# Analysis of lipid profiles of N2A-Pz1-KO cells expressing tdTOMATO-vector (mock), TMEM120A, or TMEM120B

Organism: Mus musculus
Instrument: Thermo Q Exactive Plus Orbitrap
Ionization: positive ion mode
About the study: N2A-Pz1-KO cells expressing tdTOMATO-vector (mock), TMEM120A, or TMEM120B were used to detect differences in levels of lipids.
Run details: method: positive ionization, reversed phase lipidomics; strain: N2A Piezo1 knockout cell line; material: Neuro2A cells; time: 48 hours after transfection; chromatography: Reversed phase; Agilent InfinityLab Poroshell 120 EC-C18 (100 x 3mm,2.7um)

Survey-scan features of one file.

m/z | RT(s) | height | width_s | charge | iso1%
1038.9255 | 1077 | 1.9e5 | 22 | 1 | 72
913.8187 | 1078 | 6.0e5 | 14 | 1 | 64
240.2682 | 1078 | 3.3e5 | 13 | - | -
852.8372 | 1079 | 1.0e6 | 14 | 1 | 59
978.9413 | 1079 | 2.8e5 | 12 | 1 | 76
992.9574 | 1079 | 2.6e5 | 13 | 1 | 74
675.6045 | 1080 | 1.6e6 | 14 | 1 | 53
670.6493 | 1082 | 1.5e6 | 11 | 1 | 51
921.8238 | 1082 | 4.0e5 | 17 | - | -
698.6815 | 1082 | 2.5e5 | 14 | 1 | 71
878.8528 | 1082 | 1.5e6 | 15 | 1 | 61
1004.9570 | 1082 | 3.7e5 | 13 | 1 | 70
1018.9729 | 1082 | 3.2e5 | 12 | - | -
939.8342 | 1083 | 1.0e6 | 14 | 1 | 66
965.8498 | 1083 | 7.2e5 | 14 | - | -
701.6200 | 1083 | 5.3e5 | 13 | 1 | 50
963.9099 | 1083 | 3.7e5 | 15 | - | -
996.9157 | 1083 | 3.1e5 | 23 | 1 | 64
724.6962 | 1083 | 1.9e5 | 13 | 1 | 61
883.8082 | 1084 | 2.5e5 | 14 | - | -
1044.9889 | 1084 | 1.8e5 | 14 | 1 | 74
1019.9762 | 1085 | 2.3e5 | 12 | 1 | 40
904.8685 | 1087 | 7.5e5 | 15 | 1 | 71
966.8532 | 1087 | 4.4e5 | 14 | 1 | 39
1030.9727 | 1087 | 2.0e5 | 14 | - | -
942.8841 | 1088 | 4.4e5 | 18 | 1 | 69
884.8081 | 1088 | 2.5e5 | 14 | 1 | 54
986.9102 | 1088 | 1.4e6 | 14 | 1 | 71
991.8657 | 1088 | 2.1e5 | 13 | 1 | 69
886.8367 | 1089 | 2.5e5 | 12 | 1 | 76
936.9309 | 1094 | 1.3e6 | 12 | 1 | 66
849.8267 | 1094 | 9.8e5 | 12 | - | -
922.8790 | 1094 | 3.6e5 | 20 | 1 | 69
912.8528 | 1094 | 2.7e5 | 14 | 1 | 83
593.5865 | 1095 | 1.2e6 | 13 | 1 | 45
895.8826 | 1095 | 9.4e5 | 14 | 1 | 33
968.9004 | 1095 | 1.9e5 | 20 | - | -
565.5552 | 1096 | 1.3e6 | 13 | 1 | 38
537.5240 | 1096 | 7.9e5 | 14 | 1 | 41
1746.6429 | 1096 | 2.2e5 | 10 | 1 | 125
950.9467 | 1097 | 1.1e6 | 13 | 1 | 68
850.8301 | 1097 | 6.1e5 | 11 | 1 | 28
948.8946 | 1097 | 4.6e5 | 16 | 1 | 72
976.9624 | 1098 | 1.0e6 | 13 | 1 | 73
876.8454 | 1098 | 4.3e5 | 13 | 1 | 29
619.6020 | 1098 | 3.7e5 | 15 | 1 | 53
974.9106 | 1098 | 2.9e5 | 16 | 1 | 83
1741.6882 | 1098 | 2.1e5 | 9 | 1 | 102
245.0949 | 1099 | 4.1e5 | 407 | - | -
962.9466 | 1099 | 1.2e6 | 14 | 1 | 66
1772.6584 | 1099 | 2.0e5 | 10 | 1 | 108
875.8422 | 1100 | 5.9e5 | 14 | - | -
988.9623 | 1100 | 4.2e5 | 14 | - | -
591.5709 | 1100 | 3.9e5 | 16 | 1 | 51
563.5396 | 1100 | 3.6e5 | 14 | 1 | 47
1003.9817 | 1100 | 2.9e5 | 14 | - | -
901.8573 | 1101 | 2.1e5 | 14 | 1 | 72
946.9149 | 1102 | 6.1e5 | 14 | 1 | 63
234.0546 | 1102 | 2.2e5 | 417 | - | -
923.8395 | 1103 | 1.4e6 | 14 | 1 | 63
989.9659 | 1103 | 3.0e5 | 13 | 1 | 40
1002.9779 | 1104 | 3.6e5 | 14 | - | -
944.8999 | 1106 | 1.2e6 | 16 | 1 | 66
949.8555 | 1107 | 2.3e5 | 19 | 1 | 65
880.8689 | 1110 | 5.0e5 | 16 | 1 | 64
1020.9887 | 1110 | 1.9e5 | 12 | 1 | 67
1006.9731 | 1110 | 2.0e5 | 14 | 1 | 82
941.8501 | 1111 | 6.4e5 | 13 | 1 | 67
967.8656 | 1113 | 1.0e6 | 14 | 1 | 68
906.8844 | 1113 | 8.4e5 | 14 | 1 | 62
1032.9887 | 1113 | 2.8e5 | 13 | 1 | 80
729.6515 | 1113 | 1.8e5 | 13 | - | -
993.8813 | 1115 | 5.7e5 | 14 | 1 | 70
1016.9543 | 1115 | 3.1e5 | 15 | 1 | 61
933.9036 | 1115 | 2.9e5 | 14 | - | -
1047.0043 | 1115 | 2.1e5 | 15 | - | -
724.6961 | 1116 | 5.3e5 | 11 | 1 | 50
703.6359 | 1116 | 2.3e5 | 12 | 1 | 51
1014.9417 | 1117 | 7.6e5 | 16 | 1 | 70
932.9000 | 1119 | 4.0e5 | 15 | - | -
950.9103 | 1126 | 2.6e5 | 17 | 1 | 70
964.9622 | 1127 | 5.8e5 | 13 | 1 | 67
899.8396 | 1128 | 1.8e6 | 13 | 1 | 64
978.9782 | 1128 | 4.2e5 | 13 | 1 | 70
877.8581 | 1128 | 3.9e5 | 13 | 1 | 67
593.5865 | 1128 | 3.6e5 | 14 | - | -
537.5241 | 1128 | 3.6e5 | 12 | 1 | 36
565.5553 | 1128 | 5.3e5 | 13 | 1 | 37
923.9126 | 1128 | 5.3e5 | 14 | 1 | 32
976.9259 | 1128 | 3.6e5 | 14 | 1 | 63
903.8735 | 1128 | 2.9e5 | 14 | 1 | 69
621.6178 | 1128 | 2.4e5 | 14 | 1 | 55
990.9779 | 1130 | 6.1e5 | 14 | 1 | 70
1004.9937 | 1131 | 4.5e5 | 14 | 1 | 72
1002.9417 | 1132 | 1.9e5 | 14 | 1 | 65
951.8707 | 1133 | 9.2e5 | 14 | 1 | 67
974.9462 | 1133 | 3.2e5 | 16 | 1 | 74
1016.9935 | 1133 | 2.4e5 | 14 | 1 | 73
1031.0093 | 1133 | 1.9e5 | 15 | - | -
972.9312 | 1138 | 5.9e5 | 17 | 1 | 67
969.8814 | 1143 | 4.7e5 | 12 | 1 | 66
908.9001 | 1145 | 2.6e5 | 15 | 1 | 76
934.9158 | 1146 | 4.6e5 | 15 | 1 | 62
1019.9749 | 1146 | 2.1e5 | 15 | 1 | 36
995.8970 | 1147 | 6.6e5 | 13 | 1 | 75
1016.9574 | 1149 | 1.6e6 | 15 | 1 | 73
1021.9128 | 1149 | 3.2e5 | 15 | 1 | 67
960.9313 | 1150 | 2.2e5 | 15 | 1 | 70
1042.9731 | 1151 | 2.9e5 | 18 | - | -
752.7275 | 1153 | 1.1e6 | 12 | 1 | 54
757.6827 | 1153 | 5.2e5 | 11 | 1 | 50
1043.9765 | 1154 | 2.4e5 | 16 | 1 | 57
927.8708 | 1163 | 9.7e5 | 13 | 1 | 66
951.9442 | 1163 | 3.0e5 | 15 | 1 | 30
1007.0093 | 1164 | 2.3e5 | 13 | 1 | 64
565.5552 | 1164 | 2.1e5 | 12 | 1 | 39
953.8863 | 1166 | 1.2e6 | 14 | 1 | 67
992.9935 | 1166 | 2.8e5 | 13 | 1 | 73
1019.0091 | 1167 | 3.0e5 | 14 | 1 | 85
1033.0250 | 1167 | 2.4e5 | 13 | 1 | 72
974.9467 | 1168 | 1.9e6 | 14 | 1 | 65
979.9021 | 1168 | 4.6e5 | 15 | 1 | 64
1000.9626 | 1173 | 2.3e5 | 18 | 1 | 78
992.9576 | 1182 | 7.3e5 | 14 | 1 | 70
1023.9285 | 1183 | 3.0e5 | 15 | - | -
1018.9732 | 1184 | 1.5e6 | 14 | 1 | 71
962.9469 | 1184 | 1.9e5 | 17 | 1 | 75
1024.9318 | 1186 | 2.2e5 | 14 | 1 | 45
1049.9441 | 1186 | 1.9e5 | 16 | 1 | 73
1044.9888 | 1187 | 8.6e5 | 15 | 1 | 75
1163.0521 | 1189 | 2.0e5 | 14 | - | -
1164.0554 | 1192 | 1.8e5 | 14 | 1 | 44
1071.0043 | 1192 | 2.5e5 | 18 | 1 | 73
780.7586 | 1194 | 4.6e5 | 13 | 1 | 57
785.7139 | 1194 | 1.9e5 | 13 | 1 | 60
754.7430 | 1196 | 2.3e5 | 12 | - | -
369.3512 | 1197 | 1.7e6 | 14 | 1 | 28
759.6983 | 1198 | 2.2e5 | 13 | 1 | 62
950.9468 | 1203 | 1.5e6 | 13 | 1 | 69
955.9021 | 1204 | 4.1e5 | 13 | 1 | 71
976.9624 | 1207 | 1.8e6 | 15 | 1 | 70
981.9176 | 1208 | 5.2e5 | 15 | 1 | 67
1002.9781 | 1209 | 6.3e5 | 17 | 1 | 72
1007.9334 | 1209 | 2.1e5 | 14 | 1 | 68
360.3233 | 1215 | 5.2e5 | 258 | - | -
307.0992 | 1217 | 1.8e5 | 283 | - | -
1020.9890 | 1224 | 2.0e5 | 13 | 1 | 76
1051.9598 | 1224 | 1.9e5 | 14 | - | -
1047.0045 | 1226 | 8.4e5 | 14 | 1 | 74
1073.0200 | 1229 | 8.1e5 | 15 | 1 | 78
1077.9753 | 1229 | 1.9e5 | 15 | 1 | 75
1191.0835 | 1232 | 2.5e5 | 15 | 1 | 79
1099.0358 | 1234 | 2.5e5 | 17 | 1 | 78
369.3513 | 1244 | 7.5e5 | 15 | 1 | 30
978.9783 | 1249 | 3.7e5 | 14 | 1 | 72
1005.9973 | 1249 | 4.6e5 | 17 | - | -
1004.9938 | 1252 | 6.3e5 | 15 | - | -
1031.0095 | 1253 | 2.4e5 | 17 | - | -
1007.0006 | 1253 | 1.8e5 | 16 | - | -
1075.0358 | 1273 | 5.3e5 | 16 | 1 | 74
1102.0550 | 1276 | 4.5e5 | 16 | 1 | 43
1101.0516 | 1279 | 5.4e5 | 16 | - | -
1127.0672 | 1283 | 2.0e5 | 19 | 1 | 88
375.1563 | 1301 | 3.1e5 | 238 | - | -
1033.0251 | 1303 | 2.9e5 | 14 | 1 | 73
261.1306 | 1324 | 2.2e5 | 256 | 1 | 12
516.2085 | 1324 | 4.5e5 | 18 | 1 | 28
271.9728 | 1330 | 2.4e5 | 15 | - | -
244.9539 | 1330 | 2.4e5 | 16 | - | -
360.1499 | 1330 | 2.0e5 | 15 | - | -
383.2037 | 1332 | 9.1e5 | 211 | 1 | 21
365.1357 | 1333 | 2.9e5 | 160 | 1 | 22
337.1043 | 1333 | 2.8e5 | 133 | 1 | 22
273.1669 | 1333 | 2.3e5 | 216 | - | -
365.1053 | 1333 | 2.8e5 | 15 | 1 | 16
399.1778 | 1333 | 2.1e5 | 13 | 1 | 22
433.0045 | 1335 | 6.8e5 | 9 | 1 | 11
515.0078 | 1335 | 4.2e5 | 9 | 1 | 13
351.0013 | 1336 | 9.3e5 | 10 | 1 | 9
261.1094 | 1336 | 1.9e5 | 18 | 1 | 17
874.6532 | 1337 | 3.5e5 | 16 | 1 | 55
846.6219 | 1337 | 2.8e5 | 16 | 1 | 59
284.9721 | 1337 | 2.0e5 | 11 | - | -
812.5416 | 1337 | 2.8e5 | 12 | 1 | 50
329.0068 | 1337 | 2.7e5 | 21 | 1 | 11
818.5907 | 1337 | 2.0e5 | 17 | - | -
790.5590 | 1343 | 9.3e5 | 17 | 1 | 47
762.5277 | 1343 | 2.3e5 | 18 | 1 | 46
247.0037 | 1344 | 5.8e5 | 35 | 1 | 14
204.1135 | 1353 | 2.0e5 | 28 | 1 | 18
221.0868 | 1354 | 3.9e5 | 12 | 1 | 8
404.9927 | 1354 | 2.3e5 | 25 | 1 | 14
205.0738 | 1354 | 2.2e5 | 16 | - | -
203.1126 | 1355 | 1.6e6 | 29 | 1 | 12
205.0857 | 1355 | 1.9e5 | 7 | - | -
221.0867 | 1356 | 4.1e5 | 7 | 1 | 15
361.1015 | 1357 | 1.9e5 | 25 | - | -
319.0547 | 1357 | 2.7e5 | 21 | 1 | 13
203.0762 | 1360 | 1.5e6 | 40 | - | -
322.9896 | 1360 | 4.0e5 | 27 | 1 | 6
